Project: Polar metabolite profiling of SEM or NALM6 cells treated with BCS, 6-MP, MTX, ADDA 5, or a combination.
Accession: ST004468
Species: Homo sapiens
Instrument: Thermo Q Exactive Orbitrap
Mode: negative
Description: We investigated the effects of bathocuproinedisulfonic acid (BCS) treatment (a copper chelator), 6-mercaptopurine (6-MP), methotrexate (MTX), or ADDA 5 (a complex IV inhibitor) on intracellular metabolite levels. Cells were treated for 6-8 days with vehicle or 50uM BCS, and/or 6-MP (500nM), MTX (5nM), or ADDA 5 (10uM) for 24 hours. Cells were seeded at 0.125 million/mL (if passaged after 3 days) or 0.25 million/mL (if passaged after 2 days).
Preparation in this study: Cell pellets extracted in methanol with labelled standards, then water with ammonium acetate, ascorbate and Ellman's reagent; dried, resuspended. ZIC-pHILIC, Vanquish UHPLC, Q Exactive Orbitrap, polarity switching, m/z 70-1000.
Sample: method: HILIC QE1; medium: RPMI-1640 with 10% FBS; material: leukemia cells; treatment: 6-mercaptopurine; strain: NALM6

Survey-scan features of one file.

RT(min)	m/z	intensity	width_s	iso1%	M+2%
13.37	175.025	2.9e6	5	5	6
13.37	135.030	2.5e6	7	4	12
13.37	147.030	2.0e6	5	-	-
13.37	129.020	1.9e6	5	-	-
13.37	145.014	1.5e6	5	-	-
13.37	169.992	1.3e6	7	6	-
13.37	105.019	1.3e6	5	-	-
13.37	335.017	1.3e6	5	14	11
13.37	127.004	1.2e6	7	-	-
13.37	111.009	8.9e5	5	-	-
13.37	106.996	8.8e5	7	-	-
13.37	191.020	8.7e5	5	-	-
13.37	110.025	8.3e5	7	-	-
13.37	136.041	7.0e5	7	-	-
13.37	172.958	6.6e5	7	-	-
13.37	229.977	6.5e5	4	7	-
13.37	123.999	5.9e5	7	-	-
13.37	122.025	5.1e5	7	-	-
13.37	185.987	5.0e5	5	-	-
13.37	166.015	4.8e5	5	-	-
13.45	115.004	1.6e6	7	-	-
13.45	174.017	8.6e5	7	-	-
13.53	175.025	3.4e6	5	-	-
13.53	240.052	2.6e6	3	8	-
13.53	306.986	2.3e6	3	17	8
13.53	289.021	2.2e6	4	13	-
13.53	138.020	2.1e6	7	7	-
13.53	335.017	2.0e6	4	14	9
13.53	127.004	1.3e6	5	7	-
13.53	106.996	1.2e6	5	-	-
13.53	342.045	1.2e6	3	13	-
13.53	123.999	1.1e6	7	-	-
13.53	216.051	9.5e5	5	-	-
13.53	335.063	8.7e5	4	9	-
13.53	319.013	7.4e5	7	-	-
13.53	172.958	6.9e5	5	-	-
13.53	366.971	6.7e5	4	19	12
13.53	165.040	6.6e5	5	-	-
13.53	538.954	6.3e5	4	24	9
13.53	255.233	6.0e5	4	22	-
13.53	170.010	5.7e5	5	-	-
13.53	257.982	5.6e5	4	10	29
13.53	185.987	5.4e5	5	-	-
13.53	364.991	4.6e5	4	20	30
13.53	273.062	4.5e5	3	14	-
13.56	147.030	3.6e6	5	-	-
13.56	213.982	3.5e6	5	7	4
13.56	129.019	3.2e6	7	-	-
13.56	145.014	2.1e6	7	-	-
13.56	105.019	1.8e6	5	-	-
13.56	191.020	1.6e6	5	-	-
13.56	111.009	1.2e6	7	-	-
13.56	99.009	1.1e6	5	-	-
13.56	101.024	1.1e6	5	-	-
13.56	229.977	9.6e5	4	7	4
13.56	117.019	9.2e5	7	-	-
13.56	166.015	7.1e5	7	10	-
13.56	115.004	6.1e5	10	-	-
13.56	122.025	5.7e5	7	-	-
13.64	174.017	4.4e5	21	-	-
13.72	88.988	1.9e6	8	-	-
13.72	105.019	1.6e6	18	-	-
13.72	335.017	1.6e6	4	14	10
13.72	306.986	1.4e6	7	12	-
13.72	99.009	8.9e5	7	-	-
13.72	115.004	6.9e5	11	-	-
13.72	73.017	6.2e5	13	-	-
13.72	302.052	4.6e5	4	-	-
13.72	155.018	4.5e5	11	-	-
13.74	319.013	1.0e6	4	13	3
13.74	347.026	1.0e6	4	13	-
13.74	229.977	9.0e5	5	8	3
13.74	335.008	7.7e5	7	-	-
13.74	251.016	5.1e5	5	7	-
13.75	191.020	1.1e6	7	-	-
13.75	80.965	1.1e6	7	-	-
13.75	111.009	1.0e6	7	-	-
13.75	101.025	1.0e6	8	-	-
13.83	306.986	1.8e6	4	12	9
13.83	335.017	1.5e6	5	-	-
13.83	366.971	6.1e5	5	-	-
13.89	99.009	7.3e5	10	-	-
13.94	138.020	1.9e6	13	-	-
13.97	251.016	1.0e6	3	-	-
13.97	115.004	8.4e5	8	-	-
13.97	254.016	6.9e5	3	-	-
14.02	191.020	1.5e6	18	-	-
14.02	251.016	1.0e6	11	-	-
14.02	254.016	6.5e5	3	-	-
14.05	111.009	1.1e6	16	-	-
14.05	161.009	7.1e5	15	-	-
14.08	80.965	1.3e6	15	-	-
14.08	101.025	1.0e6	16	-	-
14.08	87.009	9.3e5	20	-	-
14.08	96.970	6.3e5	13	-	-
14.08	163.025	5.2e5	20	-	-
14.11	147.030	3.5e6	15	5	-
14.11	89.025	9.6e5	15	-	-
14.11	75.009	8.9e5	20	-	-
14.11	117.019	8.8e5	13	-	-
14.11	129.031	8.5e5	15	-	-
14.11	83.025	6.3e5	20	-	-
14.11	74.025	5.1e5	15	-	-
14.11	86.025	4.9e5	15	-	-
14.11	98.025	4.8e5	15	-	-
14.13	128.035	5.2e6	18	-	-
14.13	173.105	4.0e6	25	6	-
14.13	335.017	2.9e6	5	15	-
14.13	138.020	2.3e6	7	-	-
14.13	395.969	1.8e6	5	-	-
14.13	229.977	1.8e6	11	-	-
14.13	127.004	1.6e6	31	-	-
14.13	183.113	1.4e6	21	-	-
14.13	131.083	1.3e6	11	-	-
14.13	257.982	6.7e5	5	-	-
14.13	442.933	4.7e5	5	-	-
14.13	155.000	4.6e5	26	-	-
14.16	293.176	6.1e5	5	19	-
14.21	335.017	3.4e6	8	14	8
14.21	306.986	2.8e6	8	13	-
14.21	251.016	1.1e6	3	7	-
14.21	257.982	7.6e5	8	15	-
14.21	293.176	6.5e5	8	-	-
14.21	442.933	5.2e5	8	22	-
14.24	128.035	6.4e6	52	-	-
14.24	213.982	6.1e6	18	8	5
14.24	135.030	5.8e6	33	-	-
14.24	175.025	5.3e6	26	6	-
14.24	170.010	3.0e6	13	-	-
14.24	138.020	2.5e6	13	-	-
14.24	185.987	1.9e6	8	-	-
14.24	116.929	1.5e6	15	-	-
14.24	110.025	9.9e5	33	-	-
14.24	123.009	5.7e5	23	-	-
14.27	145.014	3.2e6	28	-	-
14.27	129.020	3.2e6	10	-	-
14.27	229.977	2.7e6	8	7	5
14.27	105.019	2.3e6	25	4	-
14.27	172.958	1.3e6	18	-	-
14.27	194.906	1.3e6	13	-	-
14.27	88.004	9.0e5	15	-	-
14.27	166.015	5.8e5	13	-	-
14.27	254.016	4.6e5	6	-	-
14.30	396.961	9.9e5	8	-	-
14.35	73.017	1.5e6	5	-	-
14.35	115.004	1.1e6	15	-	-
14.35	103.004	8.5e5	7	-	-
14.38	229.977	1.6e6	3	-	-
14.38	364.991	6.0e5	5	-	-
14.38	251.016	5.8e5	3	-	-
14.51	335.017	2.3e6	4	11	-
14.51	306.986	2.2e6	7	11	10
14.51	138.020	1.8e6	10	-	-
14.51	229.977	1.4e6	4	8	-
14.51	293.176	5.1e5	5	19	-
14.51	257.982	4.9e5	5	16	-
14.53	251.016	5.3e5	5	-	-
14.60	115.004	1.1e6	13	-	-
14.62	129.020	2.9e6	7	5	-
14.62	88.988	2.1e6	8	-	-
14.62	80.965	1.2e6	7	-	-
14.62	89.025	9.0e5	8	-	-
14.62	99.009	8.2e5	8	-	-
14.62	111.009	8.0e5	8	-	-
14.62	191.020	8.0e5	8	-	-
14.62	129.031	7.1e5	11	-	-
14.62	76.970	5.5e5	5	-	-
14.62	161.009	5.0e5	7	-	-
14.62	96.970	4.9e5	7	-	-
14.65	229.977	1.9e6	7	-	-
14.67	306.986	2.3e6	8	-	-
14.68	154.948	4.7e5	8	-	-
14.79	80.965	1.4e6	7	-	-
14.79	75.009	7.7e5	8	-	-
14.79	87.009	6.7e5	7	-	-
14.79	76.970	5.8e5	5	-	-
14.84	73.017	7.4e5	11	-	-
14.90	335.017	2.5e6	11	-	-
14.90	306.986	2.4e6	12	-	-
14.90	381.971	1.9e6	11	12	-
14.90	251.016	7.3e5	9	-	-
14.98	129.019	2.5e6	11	-	-
15.01	76.970	6.1e5	8	-	-
15.01	96.970	5.7e5	8	-	-
15.09	306.986	2.7e6	13	10	10
15.09	138.020	2.1e6	15	-	-
15.09	390.032	1.3e6	10	17	-
15.09	251.016	6.7e5	8	-	-
15.12	128.035	5.7e6	7	-	-
15.12	169.992	2.3e6	52	7	-
15.12	116.929	1.4e6	23	-	-
15.12	152.989	4.5e5	47	-	-
15.14	170.010	3.5e6	11	7	-
15.14	426.955	2.7e6	8	15	7
15.14	381.970	2.1e6	9	-	-
15.14	127.004	1.4e6	69	7	-
15.14	106.996	1.3e6	47	8	-
15.14	322.981	1.2e6	11	12	-
15.14	413.959	1.0e6	10	-	-
15.14	123.999	9.3e5	47	6	-
15.14	291.009	7.9e5	12	19	8
15.14	155.000	7.0e5	33	-	-
15.14	168.984	6.6e5	26	-	-
15.14	336.021	5.6e5	8	11	-
15.14	344.027	5.0e5	3	13	-
15.14	244.008	4.9e5	11	17	-
15.16	366.971	1.6e6	17	-	-
15.17	129.019	2.6e6	15	-	-
15.28	412.955	5.2e6	5	-	-
15.28	410.989	4.7e5	5	15	-
15.31	88.988	2.1e6	20	-	-
15.31	88.004	9.1e5	29	-	-
15.31	99.009	8.0e5	29	-	-
15.33	129.020	2.4e6	7	-	-
15.33	80.965	1.1e6	10	-	-
15.33	95.980	5.1e5	8	-	-
15.33	254.016	4.4e5	8	-	-
15.36	335.008	5.8e5	18	13	3
15.39	115.004	1.1e6	15	-	-
15.39	103.004	9.6e5	7	-	-
15.44	129.020	2.2e6	26	-	-
15.44	105.019	2.1e6	29	4	-
15.44	88.988	1.9e6	72	-	-
15.44	138.020	1.9e6	18	-	-
15.44	83.025	4.9e5	21	-	-
15.61	251.016	7.6e5	36	8	-
15.88	129.019	2.1e6	8	-	-
15.88	138.020	1.8e6	41	-	-
15.88	88.004	8.3e5	54	-	-
15.93	779.959	7.9e5	33	38	-
15.95	389.476	1.4e6	20	32	-
16.07	80.965	9.7e5	74	-	-
16.15	129.020	2.0e6	23	-	-
16.32	138.020	1.6e6	18	-	-
16.56	138.020	1.6e6	7	-	-
16.67	425.972	1.7e6	19	14	6
16.70	129.020	1.8e6	13	-	-
16.72	138.020	1.4e6	8	-	-
16.72	401.960	1.4e6	19	-	-
16.72	158.976	5.0e5	18	-	-
16.75	88.988	1.4e6	46	-	-
16.92	129.020	1.8e6	18	-	-
17.33	129.020	1.6e6	11	-	-
17.44	88.988	1.3e6	7	-	-
